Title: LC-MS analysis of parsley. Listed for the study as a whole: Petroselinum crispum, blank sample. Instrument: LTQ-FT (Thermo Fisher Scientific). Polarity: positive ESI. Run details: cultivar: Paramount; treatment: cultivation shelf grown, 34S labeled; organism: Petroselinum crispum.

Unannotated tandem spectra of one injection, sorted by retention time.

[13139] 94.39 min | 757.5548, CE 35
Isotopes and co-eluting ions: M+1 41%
281.3311 | 69; 282.2065 | 27; 298.7923 | 24; 341.9284 | 23; 395.4221 | 14; 415.7911 | 25
429.1780 | 20; 430.9747 | 33; 481.5054 | 15; 496.1713 | 14; 498.6911 | 27; 504.0263 | 13
527.3353 | 13; 585.7057 | 26; 607.5881 | 19; 629.5305 | 21; 668.5257 | 13; 685.1982 | 16
700.3071 | 25; 723.6290 | 20; 739.6358 | 15; 741.0677 | 100

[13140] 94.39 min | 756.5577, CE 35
334.1598 | 12; 349.0888 | 35; 412.1948 | 9; 428.1391 | 13; 494.4890 | 9; 502.4049 | 14
576.8655 | 22; 581.4359 | 19; 625.8472 | 12; 643.6401 | 12; 671.6226 | 12; 682.4232 | 17
689.3190 | 14; 693.7109 | 30; 694.6689 | 10; 724.3882 | 35; 738.3684 | 100; 739.7128 | 18
748.4045 | 21

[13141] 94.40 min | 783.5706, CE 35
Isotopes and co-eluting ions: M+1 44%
301.1558 | 15; 361.2909 | 19; 375.9829 | 14; 382.1358 | 19; 479.4284 | 23; 484.2219 | 24
523.9479 | 13; 561.4736 | 19; 574.9957 | 18; 591.5313 | 19; 618.9548 | 22; 622.5031 | 19
643.7711 | 37; 644.4163 | 84; 650.8798 | 19; 655.9858 | 21; 693.5693 | 18; 713.8942 | 29
739.3683 | 42; 749.6262 | 39; 767.6579 | 100

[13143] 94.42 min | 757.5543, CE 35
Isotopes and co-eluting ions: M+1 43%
425.3447 | 21; 479.5520 | 44; 485.4755 | 22; 494.3856 | 40; 497.3535 | 44; 501.6877 | 100
502.7245 | 18; 522.5367 | 28; 575.3336 | 37; 599.3702 | 19; 659.7241 | 21; 665.0707 | 20
666.4746 | 21; 682.7830 | 18; 689.2155 | 33; 701.5799 | 27; 710.0272 | 45; 713.4150 | 27
721.4333 | 37; 722.4933 | 92; 738.7205 | 78; 740.7341 | 36

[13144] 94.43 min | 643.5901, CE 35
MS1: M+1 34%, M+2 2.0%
303.7924 | 16; 357.3560 | 17; 391.4242 | 18; 397.4678 | 24; 401.1017 | 17; 416.3591 | 18
483.5108 | 20; 509.5364 | 37; 513.3959 | 24; 531.4962 | 16; 539.5332 | 18; 571.2785 | 18
580.3676 | 19; 581.4196 | 16; 593.7310 | 28; 597.0608 | 17; 601.6644 | 23; 608.2601 | 37
610.8094 | 23; 625.2789 | 100; 626.2775 | 63; 627.0368 | 26

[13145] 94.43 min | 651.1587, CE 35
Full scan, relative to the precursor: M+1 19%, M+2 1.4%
271.0710 | 100; 433.2343 | 5; 519.2186 | 60; 565.1957 | 6

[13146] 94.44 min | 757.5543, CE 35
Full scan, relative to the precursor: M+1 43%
249.9892 | 19; 268.0899 | 13; 281.2067 | 100; 282.2290 | 36; 299.8165 | 25; 341.3872 | 20
342.3224 | 28; 359.4153 | 14; 371.0698 | 13; 416.1345 | 21; 429.8585 | 15; 476.2029 | 19
497.3929 | 15; 502.0283 | 15; 503.2093 | 18; 518.1966 | 27; 609.3942 | 18; 633.9332 | 19
684.4224 | 13; 727.7751 | 14; 741.7142 | 78; 742.5795 | 69

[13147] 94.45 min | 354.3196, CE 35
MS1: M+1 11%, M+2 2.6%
295.2556 | 6; 313.2900 | 100; 326.2793 | 4; 331.1253 | 44; 336.3693 | 11

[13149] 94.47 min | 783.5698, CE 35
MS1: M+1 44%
374.4089 | 19; 446.8788 | 35; 501.1202 | 65; 503.3112 | 100; 522.6880 | 30; 533.3770 | 26
571.2411 | 41; 574.4285 | 22; 603.8410 | 46; 630.8373 | 15; 642.2280 | 30; 643.5922 | 97
684.5701 | 22; 735.4201 | 46; 737.9886 | 46; 738.6732 | 69; 748.7393 | 27; 764.9637 | 38
765.7480 | 50; 766.7618 | 28; 775.2352 | 48

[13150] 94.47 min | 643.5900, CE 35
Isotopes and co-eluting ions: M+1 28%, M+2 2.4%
247.1948 | 18; 356.3011 | 16; 371.9727 | 15; 446.1257 | 22; 447.5374 | 22; 473.5141 | 14
489.3716 | 20; 519.2103 | 13; 579.0250 | 16; 597.3554 | 21; 607.5330 | 18; 612.1882 | 29
625.3447 | 100; 626.2715 | 31; 633.6996 | 13; 634.5614 | 41

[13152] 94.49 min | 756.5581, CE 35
295.0637 | 19; 353.3768 | 36; 359.3052 | 21; 367.4153 | 23; 372.0432 | 20; 392.9430 | 21
416.7332 | 20; 476.4550 | 31; 489.0733 | 30; 500.7871 | 21; 553.4573 | 33; 573.5006 | 20
608.2798 | 23; 637.9634 | 38; 679.2999 | 23; 692.2535 | 23; 693.8117 | 26; 697.5480 | 38
710.3626 | 34; 720.9966 | 26; 737.8696 | 87; 738.6617 | 100

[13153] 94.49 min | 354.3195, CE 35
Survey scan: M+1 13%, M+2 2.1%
295.1207 | 6; 313.2714 | 100; 331.0433 | 61; 336.3138 | 18

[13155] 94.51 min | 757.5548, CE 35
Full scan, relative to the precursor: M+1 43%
281.1433 | 100; 284.9964 | 6; 298.7483 | 9; 341.1168 | 21; 355.2090 | 9; 391.2153 | 5
429.1326 | 19; 449.2468 | 9; 497.3942 | 11; 498.4366 | 6; 501.4835 | 54; 502.9756 | 33
565.4839 | 4; 574.5692 | 6; 642.5424 | 6; 658.9777 | 8; 689.1984 | 7; 713.4072 | 5
734.1577 | 4; 739.5583 | 26; 740.6611 | 30; 742.5318 | 4

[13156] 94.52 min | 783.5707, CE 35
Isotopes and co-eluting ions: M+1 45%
339.7477 | 19; 349.0947 | 17; 359.1640 | 17; 462.3879 | 23; 502.7585 | 18; 505.2606 | 27
519.6278 | 17; 521.5018 | 27; 523.4821 | 32; 580.9108 | 30; 625.8216 | 16; 633.9577 | 16
643.6768 | 70; 645.4379 | 22; 667.9651 | 19; 717.4537 | 16; 742.5841 | 17; 748.4461 | 16
752.6808 | 25; 765.5418 | 30; 766.6185 | 100; 767.7443 | 27

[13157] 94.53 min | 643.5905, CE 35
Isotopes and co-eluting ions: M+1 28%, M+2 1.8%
243.1838 | 31; 250.9647 | 31; 271.1599 | 22; 355.2466 | 29; 395.0585 | 37; 396.8277 | 27
403.2426 | 20; 407.4843 | 67; 422.7811 | 41; 429.2046 | 26; 452.9047 | 20; 465.3878 | 31
492.2007 | 31; 545.4451 | 33; 569.6743 | 47; 597.3427 | 100; 599.5316 | 47; 600.7943 | 57
601.8868 | 45; 625.5367 | 53; 626.5091 | 61; 637.8489 | 33

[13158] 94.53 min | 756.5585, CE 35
302.8665 | 39; 423.8120 | 47; 468.5350 | 37; 478.7252 | 37; 500.9109 | 39; 502.3984 | 34
535.4314 | 34; 561.3187 | 47; 584.3430 | 47; 588.0850 | 51; 605.2099 | 46; 612.0662 | 40
615.6413 | 47; 629.4133 | 39; 658.6617 | 49; 679.9071 | 54; 688.2773 | 34; 700.7242 | 37
710.5198 | 83; 723.7095 | 66; 730.0212 | 37; 738.6507 | 100

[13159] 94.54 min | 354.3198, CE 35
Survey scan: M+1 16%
295.3275 | 6; 313.2343 | 100; 331.1183 | 48; 336.2384 | 10

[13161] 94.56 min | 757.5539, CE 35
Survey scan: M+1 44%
249.0558 | 6; 265.0905 | 11; 281.0528 | 100; 298.7466 | 10; 325.2383 | 14; 340.8836 | 18
355.2095 | 7; 391.2995 | 11; 415.2548 | 10; 429.1139 | 37; 479.5848 | 13; 497.3594 | 56
501.4003 | 37; 502.9812 | 37; 519.1859 | 5; 564.3896 | 6; 602.3260 | 6; 647.3704 | 6
659.4998 | 7; 686.1805 | 5; 739.4974 | 10; 740.2690 | 32

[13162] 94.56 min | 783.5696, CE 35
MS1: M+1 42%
283.0724 | 32; 295.0566 | 18; 457.0743 | 28; 477.1335 | 16; 501.4818 | 43; 503.7221 | 32
504.4095 | 17; 505.4134 | 100; 574.7484 | 27; 643.5104 | 100; 672.0211 | 18; 675.7233 | 58
691.4020 | 28; 701.1944 | 35; 706.5816 | 20; 723.7714 | 50; 738.7115 | 17; 747.6296 | 59
748.5789 | 45; 765.4991 | 59; 766.4965 | 68; 767.8624 | 35

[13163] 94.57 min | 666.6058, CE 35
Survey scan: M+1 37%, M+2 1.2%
356.4423 | 7; 371.2543 | 10; 403.4031 | 6; 415.3123 | 20; 435.3288 | 11; 438.9059 | 12
483.7939 | 9; 491.3379 | 6; 493.4617 | 10; 510.7462 | 7; 526.5626 | 10; 535.3025 | 17
566.4722 | 4; 611.5771 | 5; 621.3594 | 14; 626.3338 | 7; 631.4504 | 25; 648.8697 | 23
649.6154 | 100

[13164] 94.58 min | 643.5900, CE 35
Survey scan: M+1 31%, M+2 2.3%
342.1402 | 5; 344.2213 | 7; 351.4359 | 5; 376.2745 | 5; 415.4860 | 10; 442.5327 | 15
445.0822 | 5; 447.1185 | 7; 456.2503 | 9; 461.6948 | 8; 464.4263 | 5; 503.4381 | 38
557.6633 | 7; 560.2961 | 4; 584.6911 | 6; 586.6756 | 9; 587.7349 | 6; 599.5859 | 9
600.7697 | 9; 604.8411 | 6; 626.4541 | 100; 627.7039 | 10

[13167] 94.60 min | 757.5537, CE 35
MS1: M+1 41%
249.0614 | 24; 264.9360 | 10; 273.3008 | 7; 281.1211 | 100; 324.6512 | 7; 341.1980 | 15
354.9044 | 15; 429.0844 | 58; 441.6563 | 7; 497.3786 | 40; 501.5334 | 48; 503.0043 | 53
521.1771 | 11; 548.3157 | 11; 610.0107 | 6; 611.3286 | 9; 683.4317 | 11; 699.3249 | 6
700.5659 | 7; 702.9990 | 9; 730.3002 | 7; 740.6655 | 42

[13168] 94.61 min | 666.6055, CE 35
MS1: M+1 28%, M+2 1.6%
322.1385 | 14; 347.2946 | 20; 349.0672 | 21; 351.3831 | 15; 363.4242 | 14; 383.3782 | 11
400.4277 | 12; 401.4734 | 9; 453.6841 | 11; 500.1965 | 12; 525.4801 | 63; 544.9905 | 14
578.3360 | 16; 581.1612 | 16; 584.5539 | 23; 610.2826 | 22; 619.5623 | 17; 638.7154 | 36
648.2761 | 100; 648.9789 | 15; 657.4749 | 36

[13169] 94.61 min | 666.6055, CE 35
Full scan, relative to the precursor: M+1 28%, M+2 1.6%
207.2474 | 7; 336.9395 | 15; 386.2120 | 7; 389.0607 | 8; 399.3666 | 7; 407.4958 | 7
425.2136 | 10; 507.0723 | 7; 526.4094 | 9; 528.1754 | 10; 566.5375 | 9; 569.4923 | 8
576.4962 | 8; 591.1180 | 7; 595.2286 | 7; 621.3085 | 17; 623.9233 | 9; 625.1649 | 9
639.7762 | 10; 644.5845 | 11; 649.4497 | 100; 650.3958 | 9

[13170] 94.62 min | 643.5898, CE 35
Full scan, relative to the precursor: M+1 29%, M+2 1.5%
225.1712 | 6; 333.0243 | 4; 375.1385 | 6; 395.2755 | 5; 503.4241 | 33; 565.9993 | 7
566.9984 | 5; 569.7692 | 10; 574.2933 | 6; 580.0770 | 7; 586.6807 | 5; 597.9568 | 10
599.0134 | 12; 601.8470 | 8; 602.8091 | 7; 603.7083 | 4; 613.8240 | 14; 616.5786 | 5
621.4182 | 7; 626.4753 | 100; 627.4321 | 12

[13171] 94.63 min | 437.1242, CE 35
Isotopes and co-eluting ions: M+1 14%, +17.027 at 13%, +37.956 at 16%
133.0180 | 6; 134.9840 | 2; 136.9579 | 6; 147.0419 | 3; 161.0972 | 3; 162.0392 | 2
162.9954 | 2; 165.0622 | 49; 193.0060 | 100; 229.1493 | 4; 334.2803 | 2; 418.4226 | 5
419.4408 | 10

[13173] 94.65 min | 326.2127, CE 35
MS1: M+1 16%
182.1438 | 8; 184.1398 | 9; 186.0791 | 5; 198.1183 | 100; 199.1466 | 5; 210.1498 | 4
212.0247 | 7; 226.1087 | 15; 227.1058 | 20; 228.1422 | 7; 240.1465 | 20; 241.1577 | 5
254.1978 | 5; 255.1918 | 4; 266.2228 | 17; 268.2519 | 10; 269.1919 | 12; 282.2611 | 7
283.1813 | 37; 284.2318 | 56; 298.2145 | 21; 308.2245 | 48

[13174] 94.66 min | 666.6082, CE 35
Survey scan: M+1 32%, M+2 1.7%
207.0202 | 13; 259.2695 | 20; 273.1581 | 25; 371.2982 | 25; 373.4319 | 9; 389.4610 | 19
463.3686 | 12; 464.3011 | 13; 502.5999 | 22; 525.3313 | 56; 585.2889 | 16; 590.6152 | 17
592.9337 | 48; 601.3171 | 26; 610.2975 | 20; 619.3468 | 17; 622.3719 | 13; 630.4537 | 12
632.1396 | 11; 633.0881 | 9; 648.6461 | 100; 649.6304 | 66

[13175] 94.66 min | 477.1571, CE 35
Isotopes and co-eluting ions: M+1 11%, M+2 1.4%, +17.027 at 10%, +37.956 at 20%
158.9556 | 4; 162.9826 | 45; 172.9325 | 12; 191.0648 | 12; 215.0442 | 14; 217.0496 | 14
245.0676 | 8; 255.2274 | 3; 287.2214 | 45; 297.1738 | 4; 299.1401 | 23; 313.0332 | 5
315.1921 | 18; 358.9972 | 3; 363.1918 | 4; 392.3855 | 11; 393.2204 | 17; 419.4454 | 3
448.2193 | 4; 449.2984 | 100; 458.3795 | 11; 459.3451 | 22

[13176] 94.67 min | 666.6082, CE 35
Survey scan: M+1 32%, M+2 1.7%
295.3438 | 10; 365.0353 | 10; 370.7639 | 10; 385.0641 | 8; 403.4819 | 8; 415.2365 | 8
417.2725 | 9; 451.3004 | 8; 498.1409 | 8; 499.3088 | 16; 526.8162 | 9; 535.3872 | 13
549.4963 | 7; 580.9976 | 9; 589.1969 | 10; 589.8776 | 12; 593.5065 | 10; 605.3215 | 10
621.0296 | 19; 635.9230 | 13; 649.4034 | 100; 653.1755 | 10

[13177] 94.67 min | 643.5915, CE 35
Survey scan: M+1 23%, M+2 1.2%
224.7568 | 5; 288.3336 | 6; 312.8136 | 10; 378.1868 | 4; 423.4524 | 4; 434.1703 | 4
447.4329 | 5; 503.3837 | 28; 548.9775 | 4; 574.6777 | 4; 586.7110 | 6; 591.6406 | 5
595.7117 | 6; 599.4621 | 7; 600.6628 | 6; 606.9042 | 12; 608.3641 | 5; 616.1633 | 9
626.4464 | 100; 627.3148 | 13; 628.2749 | 5; 630.3135 | 5

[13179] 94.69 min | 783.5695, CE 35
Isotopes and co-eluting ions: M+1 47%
271.2264 | 10; 288.1546 | 11; 382.3860 | 11; 393.2430 | 11; 429.3601 | 10; 492.0820 | 12
501.7187 | 10; 503.4193 | 21; 505.2888 | 10; 523.6525 | 11; 532.3144 | 12; 536.6460 | 10
622.9034 | 10; 642.6564 | 10; 676.1649 | 12; 683.7761 | 17; 722.2904 | 12; 723.4880 | 11
747.4166 | 11; 764.8357 | 100; 765.6191 | 57; 766.6790 | 12

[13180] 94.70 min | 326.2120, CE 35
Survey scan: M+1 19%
182.0688 | 10; 184.1498 | 9; 186.0661 | 5; 198.0787 | 100; 199.1019 | 7; 200.1474 | 4
210.0609 | 6; 212.0943 | 8; 226.0863 | 17; 227.0545 | 17; 228.1916 | 7; 240.1435 | 19
241.1421 | 5; 254.2060 | 5; 266.3009 | 17; 268.2389 | 8; 269.1930 | 6; 280.2292 | 4
282.2555 | 8; 283.2139 | 38; 284.2405 | 57; 308.2210 | 52

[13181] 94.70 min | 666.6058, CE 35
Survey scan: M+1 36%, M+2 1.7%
286.9603 | 23; 373.3990 | 19; 387.4023 | 26; 389.3049 | 19; 389.9682 | 23; 397.3821 | 28
477.9804 | 25; 483.5495 | 39; 495.5931 | 23; 510.3925 | 25; 523.0177 | 19; 525.5506 | 81
537.4124 | 67; 550.2906 | 30; 569.5895 | 46; 610.4521 | 19; 617.4620 | 25; 620.3724 | 36
647.8151 | 46; 648.5005 | 100; 651.9086 | 21; 657.3430 | 43

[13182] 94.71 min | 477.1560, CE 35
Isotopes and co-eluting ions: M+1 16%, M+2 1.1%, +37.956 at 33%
159.1160 | 2; 163.0730 | 36; 172.8880 | 11; 191.0420 | 12; 215.0877 | 13; 217.0911 | 5
245.1271 | 9; 271.1275 | 6; 285.1710 | 3; 287.2436 | 47; 297.0794 | 4; 299.1571 | 24
313.1715 | 3; 315.1602 | 18; 374.2812 | 4; 391.2144 | 7; 392.1628 | 17; 393.2005 | 27
430.1438 | 2; 431.3015 | 6; 449.2910 | 100; 459.2454 | 28

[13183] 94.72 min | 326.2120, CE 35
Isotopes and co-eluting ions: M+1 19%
182.1706 | 11; 184.0738 | 9; 186.1719 | 5; 198.0934 | 100; 199.1188 | 21; 210.0832 | 6
212.0989 | 7; 226.1636 | 17; 227.1154 | 22; 228.2153 | 10; 240.1745 | 16; 241.1577 | 9
266.2608 | 14; 267.2894 | 5; 268.1989 | 8; 282.2687 | 7; 283.2413 | 41; 284.2393 | 59
285.3069 | 11; 298.2352 | 17; 308.2572 | 44; 309.2334 | 39

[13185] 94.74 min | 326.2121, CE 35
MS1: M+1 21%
182.0802 | 11; 184.0636 | 9; 186.0615 | 5; 198.0983 | 100; 199.0846 | 6; 200.1818 | 3
210.1346 | 6; 212.1220 | 9; 226.1321 | 16; 227.1110 | 18; 228.2220 | 8; 240.1526 | 20
241.1295 | 5; 254.2167 | 5; 255.1630 | 3; 266.1896 | 16; 268.2145 | 9; 269.2339 | 4
283.2371 | 38; 284.2602 | 57; 298.2646 | 20; 308.2357 | 52

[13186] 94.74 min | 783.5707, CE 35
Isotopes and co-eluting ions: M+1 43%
266.1654 | 26; 392.4771 | 51; 447.4012 | 41; 492.4360 | 24; 501.6508 | 52; 503.0381 | 68
505.4944 | 22; 521.6599 | 24; 568.4506 | 20; 585.6495 | 27; 629.6678 | 22; 640.5582 | 20
656.5086 | 43; 701.5027 | 20; 721.5218 | 26; 727.0162 | 30; 737.2469 | 74; 739.8432 | 31
746.6282 | 22; 755.4125 | 20; 764.6804 | 100; 765.5888 | 90

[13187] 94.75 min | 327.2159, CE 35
182.0914 | 11; 184.0804 | 10; 186.1018 | 5; 198.1105 | 100; 199.1340 | 19; 210.1269 | 6
212.1334 | 9; 226.1832 | 17; 227.1318 | 22; 228.2052 | 10; 240.2405 | 19; 241.1950 | 8
254.2490 | 5; 266.2215 | 15; 267.2724 | 5; 268.1888 | 8; 283.2634 | 36; 284.2564 | 61
285.3528 | 10; 298.2609 | 17; 308.2484 | 46; 309.2510 | 26

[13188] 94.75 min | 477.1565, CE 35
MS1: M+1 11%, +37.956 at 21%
163.0044 | 40; 173.1052 | 4; 177.0257 | 3; 190.9907 | 11; 215.0498 | 7; 217.2348 | 5
243.0710 | 3; 245.1370 | 7; 287.2361 | 49; 299.1213 | 20; 307.3239 | 3; 313.0641 | 4
315.2189 | 14; 341.1936 | 4; 391.0598 | 4; 392.3597 | 11; 393.2693 | 14; 431.6685 | 4
435.3220 | 3; 449.3097 | 100; 458.3700 | 3; 459.3006 | 26

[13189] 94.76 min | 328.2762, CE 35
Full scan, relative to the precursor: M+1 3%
129.0201 | 4; 184.0638 | 5; 185.0416 | 5; 186.0867 | 5; 198.1379 | 15; 199.0729 | 27
200.0784 | 15; 214.1126 | 6; 227.1252 | 10; 228.1035 | 14; 229.2176 | 5; 241.1814 | 7
242.2964 | 8; 250.2450 | 6; 282.3243 | 5; 283.2066 | 5; 284.1722 | 15; 285.2956 | 23
286.3242 | 18; 300.3326 | 6; 309.2253 | 37; 310.2203 | 100

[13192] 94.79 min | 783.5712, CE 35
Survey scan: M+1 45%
410.8167 | 14; 449.3024 | 9; 479.5295 | 13; 487.0919 | 11; 491.0062 | 14; 503.4816 | 24
513.3712 | 15; 552.2122 | 12; 583.3790 | 11; 593.3643 | 25; 596.1398 | 10; 672.7590 | 11
710.8116 | 16; 719.0206 | 12; 721.0276 | 11; 722.3165 | 11; 737.5447 | 14; 747.4866 | 23
748.2968 | 10; 764.4988 | 100; 765.4144 | 59; 766.2184 | 13

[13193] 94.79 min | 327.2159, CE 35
182.1060 | 11; 184.0522 | 11; 186.1035 | 5; 198.0861 | 100; 199.1717 | 22; 212.1351 | 10
226.1574 | 16; 227.1330 | 22; 228.1321 | 10; 240.2084 | 17; 241.1792 | 8; 254.1770 | 5
266.1873 | 16; 267.2526 | 5; 268.1945 | 8; 282.2587 | 7; 283.2495 | 41; 284.2436 | 57
285.2299 | 12; 298.2430 | 17; 308.2506 | 45; 309.2209 | 23

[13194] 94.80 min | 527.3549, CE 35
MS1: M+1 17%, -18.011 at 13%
255.1554 | 4; 269.2932 | 5; 271.3417 | 3; 299.1899 | 3; 313.2780 | 3; 326.1275 | 4
355.3340 | 5; 365.2732 | 5; 367.2170 | 4; 369.4145 | 5; 371.2726 | 3; 383.3571 | 4
401.4424 | 4; 415.3373 | 5; 439.3619 | 7; 467.4023 | 100; 481.8187 | 4; 485.3946 | 56
491.2878 | 4; 498.3410 | 4; 499.3771 | 4; 509.4025 | 20

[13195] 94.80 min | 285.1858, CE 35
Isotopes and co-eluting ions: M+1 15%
131.0217 | 17; 141.0749 | 7; 144.9699 | 6; 157.0258 | 20; 158.9317 | 100; 168.0707 | 6
169.0444 | 11; 173.0553 | 6; 183.1132 | 8; 184.0994 | 7; 184.9909 | 14; 186.0110 | 30
187.0227 | 60; 199.0803 | 13; 200.0522 | 11; 201.0909 | 10; 242.2543 | 7; 243.2118 | 37
256.2325 | 39; 257.2767 | 21; 266.1960 | 30; 267.1844 | 27

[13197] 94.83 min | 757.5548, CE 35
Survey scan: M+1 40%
332.2579 | 22; 358.0718 | 27; 362.7673 | 20; 377.1577 | 24; 448.9540 | 22; 454.3716 | 23
463.1595 | 28; 479.3866 | 100; 501.5305 | 71; 555.1202 | 28; 593.6088 | 22; 610.8639 | 27
620.6885 | 30; 636.6697 | 21; 646.4194 | 21; 694.6238 | 20; 713.4275 | 38; 720.5459 | 20
724.5667 | 24; 738.7542 | 58; 739.5222 | 38; 740.4551 | 49

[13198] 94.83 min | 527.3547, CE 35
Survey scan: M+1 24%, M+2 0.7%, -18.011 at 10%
227.2097 | 3; 243.2288 | 3; 257.2158 | 5; 269.0927 | 3; 271.2865 | 2; 341.3808 | 4
368.2344 | 5; 369.3212 | 7; 382.3770 | 3; 383.2954 | 6; 387.4064 | 2; 397.4044 | 3
401.2919 | 4; 439.4096 | 4; 457.4160 | 3; 467.4944 | 100; 485.4612 | 44; 499.5261 | 3
508.9541 | 3; 509.5573 | 8

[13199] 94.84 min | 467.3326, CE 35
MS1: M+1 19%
229.2264 | 15; 231.1079 | 25; 243.2198 | 30; 255.2290 | 22; 257.2204 | 32; 269.1269 | 21
271.2560 | 30; 272.8463 | 17; 283.1940 | 20; 284.9524 | 26; 313.2564 | 16; 327.2723 | 21
339.3106 | 18; 341.3638 | 57; 355.3881 | 59; 368.3115 | 47; 369.3856 | 100; 382.3268 | 35
383.3816 | 75; 397.4119 | 24; 439.4818 | 97; 449.5099 | 68

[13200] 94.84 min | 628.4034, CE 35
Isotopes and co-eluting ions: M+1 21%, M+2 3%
292.0381 | 3; 368.4301 | 3; 373.4601 | 3; 377.6674 | 2; 393.3022 | 2; 464.8513 | 3
467.4941 | 3; 480.5270 | 2; 485.3898 | 6; 508.4055 | 32; 515.5604 | 3; 516.4348 | 2
526.4632 | 22; 551.5827 | 2; 564.9218 | 3; 568.5042 | 100; 575.7996 | 4; 583.4655 | 2
586.4492 | 44; 587.2664 | 3; 610.4343 | 14; 611.4146 | 5

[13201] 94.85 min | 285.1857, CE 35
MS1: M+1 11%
108.9674 | 6; 127.0242 | 6; 131.0404 | 15; 141.0855 | 6; 157.0293 | 15; 159.0124 | 100
168.0289 | 6; 169.0723 | 8; 173.1358 | 7; 183.0818 | 6; 184.1219 | 8; 185.0237 | 15
186.0755 | 34; 187.0511 | 64; 199.0608 | 12; 200.0487 | 16; 201.1369 | 8; 243.1702 | 38
256.2380 | 39; 257.2742 | 20; 266.2308 | 42; 267.2522 | 31

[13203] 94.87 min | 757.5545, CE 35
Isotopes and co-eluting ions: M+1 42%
359.4210 | 15; 466.5593 | 17; 479.5230 | 71; 497.5654 | 100; 500.4791 | 14; 501.6001 | 95
531.4730 | 22; 543.6945 | 15; 585.3373 | 17; 595.5454 | 18; 605.5665 | 16; 633.7005 | 21
658.8098 | 15; 659.7375 | 15; 683.7286 | 33; 689.2565 | 17; 707.4083 | 15; 715.9838 | 22
730.2697 | 15; 733.2104 | 15; 738.6401 | 56; 739.4889 | 55

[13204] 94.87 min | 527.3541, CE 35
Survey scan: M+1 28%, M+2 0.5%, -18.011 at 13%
243.1380 | 3; 257.2151 | 4; 269.1564 | 5; 297.1949 | 3; 301.2634 | 3; 319.2779 | 3
327.0735 | 3; 329.3731 | 3; 343.2194 | 3; 355.2582 | 4; 365.2508 | 2; 369.3201 | 6
383.3941 | 8; 401.3776 | 4; 428.1642 | 3; 429.3467 | 3; 467.4396 | 100; 484.4495 | 3
485.5219 | 46; 499.4561 | 5; 508.7813 | 5; 509.5477 | 9

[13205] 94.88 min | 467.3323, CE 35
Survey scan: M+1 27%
229.1225 | 13; 243.2751 | 15; 255.1446 | 14; 257.1584 | 18; 269.1335 | 18; 271.2535 | 35
283.2161 | 25; 285.2452 | 19; 327.3388 | 23; 329.3311 | 13; 339.3320 | 14; 341.2659 | 47
354.3998 | 15; 355.3885 | 56; 368.3287 | 51; 369.3206 | 100; 382.2442 | 47; 383.3862 | 74
397.4384 | 24; 411.4021 | 22; 439.4362 | 90; 449.4464 | 84

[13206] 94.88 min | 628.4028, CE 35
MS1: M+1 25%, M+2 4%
467.5351 | 3; 498.7645 | 3; 508.3673 | 19; 522.4150 | 2; 526.4136 | 21; 527.3947 | 2
544.5685 | 3; 568.4321 | 100; 583.3583 | 2; 586.3306 | 23; 609.5309 | 2; 610.4608 | 10
611.4769 | 3

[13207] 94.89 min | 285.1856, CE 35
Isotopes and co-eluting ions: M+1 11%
127.0288 | 6; 131.0489 | 16; 144.9985 | 6; 157.0928 | 17; 158.1593 | 8; 158.9908 | 100
168.0773 | 6; 168.9991 | 10; 173.1136 | 6; 183.0601 | 9; 184.0179 | 9; 185.0556 | 16
186.0698 | 39; 187.1071 | 63; 199.0133 | 12; 200.0414 | 16; 201.1042 | 10; 243.1833 | 37
256.2446 | 43; 257.2638 | 22; 266.2174 | 47; 267.2294 | 28

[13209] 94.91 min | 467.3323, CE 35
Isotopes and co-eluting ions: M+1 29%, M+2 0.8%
243.1518 | 15; 257.1989 | 27; 271.2480 | 29; 283.1687 | 24; 285.1572 | 21; 297.1888 | 15
299.2630 | 22; 327.2042 | 25; 329.3848 | 22; 341.2890 | 47; 351.2573 | 18; 354.3058 | 16
355.3524 | 58; 368.2782 | 44; 369.2964 | 100; 382.3498 | 41; 383.3352 | 76; 397.4214 | 32
411.4499 | 20; 425.3389 | 17; 439.4854 | 82; 449.4587 | 63

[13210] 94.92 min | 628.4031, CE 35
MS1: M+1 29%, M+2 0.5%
480.5490 | 3; 485.5201 | 3; 508.5029 | 25; 526.5554 | 24; 568.2923 | 100; 585.3801 | 2
586.4496 | 30; 610.1561 | 8; 611.0600 | 7

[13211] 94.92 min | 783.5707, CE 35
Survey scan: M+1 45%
503.7251 | 27; 505.5327 | 9; 518.4518 | 9; 519.2998 | 9; 521.6902 | 14; 523.1461 | 8
543.8100 | 7; 546.3973 | 9; 562.4125 | 9; 599.5811 | 12; 600.3405 | 8; 625.4569 | 9
630.7350 | 11; 637.5300 | 6; 643.4510 | 100; 657.5637 | 11; 700.8917 | 13; 723.3955 | 12
730.2458 | 15; 748.4941 | 23; 766.2424 | 69; 766.8578 | 6

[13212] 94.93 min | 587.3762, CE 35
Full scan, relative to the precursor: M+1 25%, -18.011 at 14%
319.0924 | 6; 336.2410 | 4; 383.3577 | 12; 401.3715 | 8; 406.2286 | 5; 415.2849 | 4
445.0848 | 7; 449.6790 | 5; 457.5053 | 4; 467.4426 | 32; 485.4896 | 73; 499.5008 | 8
503.3745 | 13; 508.3774 | 5; 509.4939 | 9; 526.4554 | 68; 527.3932 | 100; 528.2039 | 4
544.7932 | 15; 545.4892 | 29; 568.5624 | 27; 569.5016 | 32

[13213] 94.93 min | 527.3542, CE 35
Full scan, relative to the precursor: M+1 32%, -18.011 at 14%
243.1932 | 5; 317.1891 | 3; 354.4299 | 3; 361.3521 | 5; 369.3352 | 3; 370.3620 | 5
382.4517 | 7; 383.3784 | 7; 398.3142 | 3; 400.4584 | 4; 401.3282 | 7; 429.3588 | 10
430.4482 | 5; 458.1229 | 5; 467.4199 | 58; 468.4023 | 100; 484.5134 | 8; 485.4686 | 30
486.4693 | 52; 499.5848 | 6; 500.6066 | 5; 510.5285 | 11

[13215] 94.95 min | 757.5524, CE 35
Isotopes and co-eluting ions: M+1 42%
281.1008 | 68; 312.3402 | 21; 341.1015 | 36; 398.9945 | 27; 421.0493 | 19; 429.1809 | 36
470.5071 | 19; 479.4902 | 94; 497.6041 | 17; 501.5170 | 100; 503.0034 | 62; 511.5499 | 23
521.2037 | 17; 575.6325 | 19; 588.5706 | 16; 599.9427 | 25; 673.8917 | 16; 701.9839 | 16
715.5256 | 26; 726.4951 | 34; 740.5235 | 37; 741.7953 | 22

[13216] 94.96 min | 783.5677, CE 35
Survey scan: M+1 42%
236.2509 | 11; 396.7091 | 13; 482.4767 | 15; 503.4547 | 34; 505.7864 | 17; 510.3624 | 12
523.7954 | 15; 535.3130 | 18; 553.5524 | 15; 586.5150 | 12; 621.1209 | 11; 625.2979 | 32
643.4987 | 61; 651.9951 | 10; 655.7706 | 26; 684.6418 | 16; 713.8779 | 10; 738.8557 | 15
740.1156 | 16; 752.5950 | 21; 765.8641 | 36; 766.6609 | 100

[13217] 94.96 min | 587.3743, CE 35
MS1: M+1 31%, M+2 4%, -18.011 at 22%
335.3319 | 4; 349.2073 | 4; 359.3242 | 4; 383.3925 | 6; 459.4467 | 5; 467.5008 | 29
485.3655 | 64; 487.2953 | 7; 488.2304 | 5; 499.4741 | 14; 503.4047 | 10; 504.4931 | 5
509.4324 | 5; 517.7656 | 5; 526.5303 | 43; 527.4208 | 100; 541.4605 | 5; 544.6667 | 16
545.5237 | 37; 559.8365 | 7; 568.3951 | 29; 569.3115 | 27
